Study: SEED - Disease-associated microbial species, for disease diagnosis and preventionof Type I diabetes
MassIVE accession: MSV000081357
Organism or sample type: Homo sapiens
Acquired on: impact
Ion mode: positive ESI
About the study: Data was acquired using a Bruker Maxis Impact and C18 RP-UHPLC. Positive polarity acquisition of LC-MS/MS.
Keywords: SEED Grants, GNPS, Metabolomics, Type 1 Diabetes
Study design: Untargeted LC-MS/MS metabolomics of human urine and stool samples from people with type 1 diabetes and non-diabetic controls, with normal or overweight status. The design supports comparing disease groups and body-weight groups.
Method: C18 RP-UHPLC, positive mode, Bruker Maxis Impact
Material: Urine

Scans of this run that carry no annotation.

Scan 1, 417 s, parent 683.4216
msms <- data.frame(x = c(89.060, 121.067, 133.089, 144.079, 166.093, 177.116, 188.109, 247.211, 291.237, 337.111, 338.114, 363.186, 365.142, 366.146, 367.148, 407.209, 451.241, 495.262, 680.411, 680.912, 681.409, 683.421),
  rel_int = c(3, 2, 4, 3, 3, 2, 1, 3, 2, 3, 2, 1, 3, 4, 1, 2, 3, 1, 3, 3, 1, 100))

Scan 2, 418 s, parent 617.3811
msms <- data.frame(x = c(89.063, 121.066, 133.090, 144.080, 147.084, 177.117, 247.212, 337.110, 393.980, 407.208, 415.981, 451.236, 455.996, 475.999, 477.998, 495.270, 540.013, 558.022, 614.370, 614.878, 615.368, 617.381),
  rel_int = c(2, 1, 3, 2, 1, 2, 2, 6, 2, 2, 2, 2, 2, 2, 4, 1, 10, 3, 6, 3, 2, 100))

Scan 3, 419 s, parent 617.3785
msms <- data.frame(x = c(89.061, 121.067, 133.088, 144.078, 177.116, 188.106, 247.210, 291.237, 337.109, 407.209, 413.982, 415.978, 451.235, 455.989, 476.002, 477.998, 540.014, 558.027, 614.372, 614.873, 615.376, 617.379),
  rel_int = c(2, 1, 3, 1, 2, 1, 3, 2, 3, 2, 1, 2, 2, 1, 2, 3, 10, 3, 4, 4, 2, 100))

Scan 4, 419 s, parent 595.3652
msms <- data.frame(x = c(89.062, 121.068, 133.087, 135.084, 144.080, 147.082, 163.118, 166.093, 177.115, 221.145, 247.210, 291.233, 313.164, 407.211, 451.240, 495.263, 539.287, 559.321, 592.359, 592.861, 593.357, 595.365),
  rel_int = c(2, 1, 4, 1, 1, 1, 1, 2, 2, 1, 2, 2, 1, 2, 1, 2, 1, 1, 6, 2, 1, 100))

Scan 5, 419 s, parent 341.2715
msms <- data.frame(x = c(105.035, 163.078, 339.226, 341.271),
  rel_int = c(43, 48, 4, 100))

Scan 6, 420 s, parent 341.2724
msms <- data.frame(x = c(105.035, 163.078, 164.081, 339.104, 341.272),
  rel_int = c(50, 27, 4, 4, 100))

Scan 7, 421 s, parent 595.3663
msms <- data.frame(x = c(89.063, 121.066, 133.090, 144.077, 166.090, 177.115, 247.206, 291.238, 337.109, 407.213, 449.265, 451.238, 452.241, 491.282, 537.300, 552.318, 583.320, 592.356, 592.862, 593.366, 595.367),
  rel_int = c(1, 4, 4, 1, 2, 2, 3, 2, 2, 2, 2, 2, 1, 1, 1, 1, 1, 4, 3, 2, 100))

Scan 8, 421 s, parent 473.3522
msms <- data.frame(x = c(207.063, 413.237, 414.250, 431.254, 432.256, 449.264, 450.267, 471.343, 473.352),
  rel_int = c(1, 1, 1, 3, 2, 12, 4, 2, 100))

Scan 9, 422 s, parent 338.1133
msms <- data.frame(x = c(95.089, 275.186, 308.920, 338.116),
  rel_int = c(16, 17, 16, 100))

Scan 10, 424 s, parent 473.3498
msms <- data.frame(x = c(431.250, 432.247, 449.265, 450.272, 471.342, 473.351),
  rel_int = c(5, 2, 19, 6, 2, 100))

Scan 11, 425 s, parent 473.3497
msms <- data.frame(x = c(431.245, 449.260, 450.268, 471.307, 473.350),
  rel_int = c(6, 10, 3, 2, 100))

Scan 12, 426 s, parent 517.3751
msms <- data.frame(x = c(166.092, 176.994, 195.005, 431.253, 449.265, 515.335, 517.377),
  rel_int = c(1, 3, 3, 3, 5, 4, 100))

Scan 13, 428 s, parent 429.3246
msms <- data.frame(x = c(105.038, 151.078, 165.094, 191.111, 255.212, 321.124, 321.216, 322.215, 324.333, 339.225, 340.230, 341.225, 343.216, 357.236, 358.238, 359.244, 361.237, 375.244, 376.251, 429.323),
  rel_int = c(2, 10, 2, 2, 2, 2, 14, 2, 2, 69, 30, 5, 3, 50, 30, 4, 4, 12, 7, 100))

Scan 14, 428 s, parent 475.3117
msms <- data.frame(x = c(165.094, 339.225, 345.241, 357.239, 472.307, 472.806, 473.350, 475.311),
  rel_int = c(9, 2, 5, 2, 3, 3, 100, 42))

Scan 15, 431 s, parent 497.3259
msms <- data.frame(x = c(89.060, 98.985, 133.093, 137.064, 155.012, 165.095, 166.093, 177.114, 277.098, 317.187, 335.196, 337.106, 339.220, 357.233, 375.244, 453.207, 481.322, 494.320, 494.820, 495.313, 497.326),
  rel_int = c(3, 3, 2, 1, 12, 4, 2, 3, 1, 2, 1, 1, 4, 7, 3, 2, 1, 7, 4, 6, 100))

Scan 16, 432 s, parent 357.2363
msms <- data.frame(x = c(105.034, 215.022, 339.225, 340.230, 355.286, 357.238),
  rel_int = c(5, 4, 21, 4, 100, 17))

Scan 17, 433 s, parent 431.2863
msms <- data.frame(x = c(161.135, 251.081, 271.214, 406.264, 428.279, 428.775, 429.324, 431.284),
  rel_int = c(6, 3, 6, 4, 23, 19, 100, 56))

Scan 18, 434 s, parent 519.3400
msms <- data.frame(x = c(89.062, 133.089, 144.079, 166.093, 251.079, 333.191, 337.109, 402.860, 516.329, 516.826, 517.317, 517.375, 519.339),
  rel_int = c(3, 2, 2, 3, 2, 2, 2, 2, 9, 5, 5, 80, 100))

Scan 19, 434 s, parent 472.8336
msms <- data.frame(x = c(133.087, 144.079, 161.072, 177.114, 233.078, 251.082, 354.879, 470.295, 471.328),
  rel_int = c(100, 33, 30, 53, 38, 33, 34, 49, 75))

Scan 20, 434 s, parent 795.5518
msms <- data.frame(x = c(793.527, 795.551),
  rel_int = c(1, 100))

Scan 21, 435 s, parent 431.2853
msms <- data.frame(x = c(133.086, 251.080, 277.099, 428.275, 428.780, 429.219, 429.322, 431.285),
  rel_int = c(3, 3, 4, 21, 20, 3, 100, 53))

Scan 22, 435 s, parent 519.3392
msms <- data.frame(x = c(89.061, 133.089, 139.112, 177.114, 333.191, 516.330, 516.824, 517.241, 517.376, 519.338),
  rel_int = c(1, 2, 2, 2, 1, 7, 4, 2, 69, 100))

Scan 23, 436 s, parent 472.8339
msms <- data.frame(x = c(133.087, 177.116, 277.102, 289.162),
  rel_int = c(100, 81, 67, 51))

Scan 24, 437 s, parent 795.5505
msms <- data.frame(x = c(133.088, 793.531, 795.551),
  rel_int = c(1, 1, 100))

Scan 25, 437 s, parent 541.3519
msms <- data.frame(x = c(133.087, 144.081, 166.093, 177.117, 333.186, 377.208, 483.299, 538.345, 538.846, 539.356, 539.424, 541.352),
  rel_int = c(3, 2, 1, 2, 1, 1, 1, 4, 3, 2, 1, 100))

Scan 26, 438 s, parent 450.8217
msms <- data.frame(x = c(133.087, 151.079, 277.095, 296.200, 428.292),
  rel_int = c(100, 68, 70, 70, 87))

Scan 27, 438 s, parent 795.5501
msms <- data.frame(x = c(337.106, 795.550),
  rel_int = c(1, 100))

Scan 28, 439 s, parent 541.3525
msms <- data.frame(x = c(85.103, 89.063, 133.088, 144.081, 166.090, 177.115, 188.108, 289.169, 333.186, 483.380, 538.341, 538.844, 539.341, 541.352),
  rel_int = c(2, 1, 2, 2, 2, 2, 2, 2, 2, 1, 5, 4, 2, 100))

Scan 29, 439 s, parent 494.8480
msms <- data.frame(x = c(89.061, 133.087, 144.080, 155.011, 221.139, 333.194, 377.223),
  rel_int = c(24, 100, 24, 33, 32, 24, 20))

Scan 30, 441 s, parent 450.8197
msms <- data.frame(x = c(133.087, 177.114, 233.070),
  rel_int = c(100, 79, 62))
